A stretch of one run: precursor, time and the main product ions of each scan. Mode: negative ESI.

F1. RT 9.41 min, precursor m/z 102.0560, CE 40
58.1896 (44) | 73.0294 (72)
85.2116 (43) | 102.0560 (100)

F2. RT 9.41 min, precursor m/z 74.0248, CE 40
74.0248 (100)

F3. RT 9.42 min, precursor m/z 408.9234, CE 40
73.0407 (43) | 82.0299 (27)
96.0088 (38) | 110.0253 (38)
116.0717 (68) | 127.0513 (100)
128.0354 (42) | 130.0899 (33)
158.1664 (27) | 203.8113 (31)
393.8349 (30)

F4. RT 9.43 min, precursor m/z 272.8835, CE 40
116.9285 (100) | 236.8626 (3)
254.8730 (3) | 272.8836 (33)

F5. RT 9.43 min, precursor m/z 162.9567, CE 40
78.9591 (100) | 80.9747 (39)

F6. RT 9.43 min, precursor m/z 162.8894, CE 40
78.9591 (100) | 80.9747 (38)

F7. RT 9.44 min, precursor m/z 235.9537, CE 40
61.9883 (100) | 78.9592 (6)
221.1504 (26)

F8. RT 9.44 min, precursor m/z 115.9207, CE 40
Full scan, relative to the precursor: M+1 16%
83.9754 (3) | 99.9259 (38)
101.8567 (2) | 115.9207 (100)

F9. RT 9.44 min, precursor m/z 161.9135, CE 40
59.0136 (4) | 72.0535 (4)
78.9593 (6) | 100.0487 (5)
115.9207 (100) | 116.0435 (5)
118.0590 (8) | 144.0385 (13)
161.9137 (15)

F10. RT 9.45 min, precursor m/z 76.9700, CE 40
59.9671 (2) | 76.9700 (100)

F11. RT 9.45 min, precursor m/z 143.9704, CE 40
58.2440 (33) | 60.1937 (38)
79.8280 (34) | 83.6216 (35)
87.2312 (43) | 99.9260 (100)

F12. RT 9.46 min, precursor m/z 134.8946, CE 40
75.0089 (4) | 93.0342 (4)
99.9257 (5) | 107.0501 (7)
134.8948 (100)

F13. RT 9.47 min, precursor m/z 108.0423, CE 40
75.0127 (43) | 77.0285 (100)
99.9258 (55) | 108.0450 (40)

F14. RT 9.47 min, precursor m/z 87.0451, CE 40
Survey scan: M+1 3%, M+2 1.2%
78.9591 (22) | 87.0451 (100)

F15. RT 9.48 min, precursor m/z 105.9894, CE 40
59.9964 (100) | 78.9591 (17)
105.9897 (10)

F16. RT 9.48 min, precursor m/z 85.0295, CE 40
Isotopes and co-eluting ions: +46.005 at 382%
84.9513 (28) | 85.0295 (100)

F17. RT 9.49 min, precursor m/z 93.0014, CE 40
65.0396 (100) | 73.0114 (42)
74.9906 (83) | 76.9877 (50)
93.0014 (23)

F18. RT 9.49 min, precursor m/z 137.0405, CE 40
74.0241 (32) | 92.0477 (100)
111.0027 (23) | 119.0166 (30)
137.0409 (34)

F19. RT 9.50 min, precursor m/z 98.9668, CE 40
50.0330 (53) | 57.0343 (100)
71.0137 (58)

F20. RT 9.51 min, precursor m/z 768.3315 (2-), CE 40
110.0249 (9) | 116.0720 (9)
119.0894 (5) | 127.0512 (30)
128.0356 (15) | 143.1718 (5)
166.0621 (9) | 167.0465 (12)
184.0729 (9) | 185.0567 (6)
204.1835 (6) | 264.0634 (15)
282.0737 (13) | 398.1704 (10)
588.9606 (7) | 710.8222 (6)
737.3140 (15) | 741.8068 (17)
750.3186 (14) | 750.8116 (31)
759.3269 (67) | 759.8325 (10)
768.3320 (100) | 1069.5944 (6)
1130.2590 (6)

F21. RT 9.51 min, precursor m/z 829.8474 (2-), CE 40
127.0510 (19) | 128.0349 (7)
158.2992 (4) | 166.0633 (5)
167.0449 (5) | 184.0726 (6)
235.1517 (5) | 264.0628 (6)
282.0734 (5) | 304.2570 (7)
363.1332 (7) | 420.1501 (15)
689.4149 (5) | 776.4937 (5)
798.8160 (14) | 807.8208 (5)
811.8277 (17) | 820.8416 (87)
829.8464 (100) | 938.7923 (5)
1302.4351 (6)

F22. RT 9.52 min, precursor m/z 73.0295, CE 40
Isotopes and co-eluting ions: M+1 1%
72.9933 (2) | 73.0295 (100)

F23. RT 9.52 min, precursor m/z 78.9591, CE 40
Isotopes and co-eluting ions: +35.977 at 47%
78.9189 (3) | 78.9590 (100)

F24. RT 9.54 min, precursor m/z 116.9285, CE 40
74.0327 (12) | 75.8098 (3)
77.6120 (4) | 93.8652 (4)
100.9258 (100)

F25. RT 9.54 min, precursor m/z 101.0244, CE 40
73.0296 (100)

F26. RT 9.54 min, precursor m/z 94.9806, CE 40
77.9696 (100)

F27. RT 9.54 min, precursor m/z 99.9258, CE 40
52.7465 (3) | 55.6856 (2)
64.7686 (2) | 84.4000 (3)
95.1479 (2) | 99.9258 (100)

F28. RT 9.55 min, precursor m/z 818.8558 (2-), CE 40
116.0717 (5) | 124.0402 (4)
127.0513 (20) | 128.0353 (12)
129.1033 (3) | 141.0668 (4)
166.0623 (4) | 167.0464 (5)
184.0733 (8) | 185.0570 (3)
186.1245 (5) | 264.0627 (12)
282.0744 (9) | 398.1687 (11)
710.8209 (4) | 778.8364 (4)
787.8353 (10) | 796.8378 (3)
800.8449 (20) | 809.8505 (100)
810.3455 (7) | 818.8561 (94)

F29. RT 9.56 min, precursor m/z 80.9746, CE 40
62.9640 (7) | 78.9590 (100)
80.9746 (81)

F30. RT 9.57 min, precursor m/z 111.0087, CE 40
65.9984 (61) | 72.0297 (26)
79.9572 (100) | 106.9441 (26)
111.0083 (53)

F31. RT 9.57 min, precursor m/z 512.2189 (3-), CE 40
127.0512 (100) | 189.9283 (70)
247.1366 (55) | 388.8488 (55)
472.8479 (61) | 491.2068 (72)
506.2134 (78)

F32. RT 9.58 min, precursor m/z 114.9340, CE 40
57.0138 (5) | 71.0501 (7)
88.9303 (5) | 97.9311 (29)
101.0297 (4) | 114.9340 (100)

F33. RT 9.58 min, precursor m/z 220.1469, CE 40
55.0362 (1) | 55.0389 (1)
55.0444 (1) | 55.0470 (1)
148.0529 (7) | 205.1236 (30)
220.1478 (100)

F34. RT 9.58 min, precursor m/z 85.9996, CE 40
54.5226 (7) | 70.4213 (5)
77.4204 (5) | 85.9997 (100)

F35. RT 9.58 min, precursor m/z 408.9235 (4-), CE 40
127.0512 (100) | 142.5170 (48)
208.5751 (56) | 282.0771 (47)
294.0854 (46) | 391.8643 (68)
489.2042 (49) | 497.3270 (55)
1089.1201 (62)

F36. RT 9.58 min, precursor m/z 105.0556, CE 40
60.1019 (87) | 92.3472 (100)

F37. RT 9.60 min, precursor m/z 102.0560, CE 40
73.0294 (84) | 102.0559 (100)

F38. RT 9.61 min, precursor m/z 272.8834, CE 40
116.9285 (100) | 254.8730 (3)
272.8835 (31)

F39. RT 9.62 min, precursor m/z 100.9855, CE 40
73.0297 (100)

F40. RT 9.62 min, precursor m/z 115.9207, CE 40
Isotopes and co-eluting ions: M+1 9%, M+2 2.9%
89.9741 (1) | 99.9258 (34)
115.9207 (100)

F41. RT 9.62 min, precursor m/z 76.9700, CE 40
59.9670 (2) | 59.9849 (1)
61.9640 (1) | 76.9700 (100)

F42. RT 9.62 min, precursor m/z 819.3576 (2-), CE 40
113.0360 (6) | 116.0717 (9)
124.0405 (7) | 127.0514 (44)
128.0352 (21) | 129.1034 (6)
141.0669 (7) | 153.0305 (4)
166.0623 (7) | 167.0464 (10)
173.0928 (5) | 184.0730 (16)
185.0568 (7) | 186.1249 (10)
264.0633 (16) | 282.0741 (13)
287.1368 (5) | 398.1671 (19)
778.8371 (5) | 787.8330 (8)
788.3387 (15) | 792.3404 (5)
800.8453 (12) | 801.3506 (22)
809.8515 (57) | 810.1793 (4)
810.3514 (100) | 819.3572 (97)

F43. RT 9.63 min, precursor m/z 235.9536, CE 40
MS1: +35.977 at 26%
61.9882 (100) | 99.9255 (6)
100.9335 (6) | 115.9207 (11)
116.9285 (4) | 132.0300 (3)
196.0708 (3) | 221.1509 (24)

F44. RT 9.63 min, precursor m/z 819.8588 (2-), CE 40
116.0715 (9) | 127.0513 (44)
128.0355 (17) | 129.1032 (6)
141.0673 (5) | 166.0619 (9)
167.0459 (9) | 173.0932 (6)
184.0735 (17) | 185.0567 (7)
186.1252 (6) | 264.0639 (21)
265.0655 (4) | 274.1187 (5)
282.0738 (15) | 287.1367 (7)
398.1679 (16) | 399.1714 (6)
711.3213 (4) | 751.3059 (5)
788.3328 (11) | 788.8345 (9)
797.3403 (5) | 801.3461 (15)
801.8514 (19) | 810.3538 (82)
810.8533 (100) | 819.8594 (97)

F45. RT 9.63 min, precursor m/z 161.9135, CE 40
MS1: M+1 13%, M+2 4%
102.0276 (3) | 115.9207 (100)
161.9138 (16)

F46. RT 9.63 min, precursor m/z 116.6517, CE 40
73.0295 (100) | 99.0087 (8)
99.9258 (31)

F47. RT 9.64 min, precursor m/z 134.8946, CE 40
75.0085 (7) | 93.0346 (4)
99.9256 (5) | 107.0502 (6)
134.8946 (100)

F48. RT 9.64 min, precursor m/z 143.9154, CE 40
75.4606 (25) | 82.1913 (20)
99.2791 (24) | 99.9259 (100)

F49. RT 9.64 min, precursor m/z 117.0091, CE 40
73.0294 (100) | 99.0085 (7)
99.9258 (35)

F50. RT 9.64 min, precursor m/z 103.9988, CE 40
60.0090 (29) | 72.0093 (53)
74.0247 (100)

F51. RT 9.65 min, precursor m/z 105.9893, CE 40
53.0220 (4) | 59.9963 (100)
78.9589 (13) | 105.9896 (7)

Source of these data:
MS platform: Thermo Q Exactive HF-X Orbitrap
Run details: run type: pooled QC; method: negative ion data-dependent MS/MS; chromatography: HILIC; SeQuant ZIC- pHILIC (150 x 2.1mm,5um); material: Blood (serum)
Project: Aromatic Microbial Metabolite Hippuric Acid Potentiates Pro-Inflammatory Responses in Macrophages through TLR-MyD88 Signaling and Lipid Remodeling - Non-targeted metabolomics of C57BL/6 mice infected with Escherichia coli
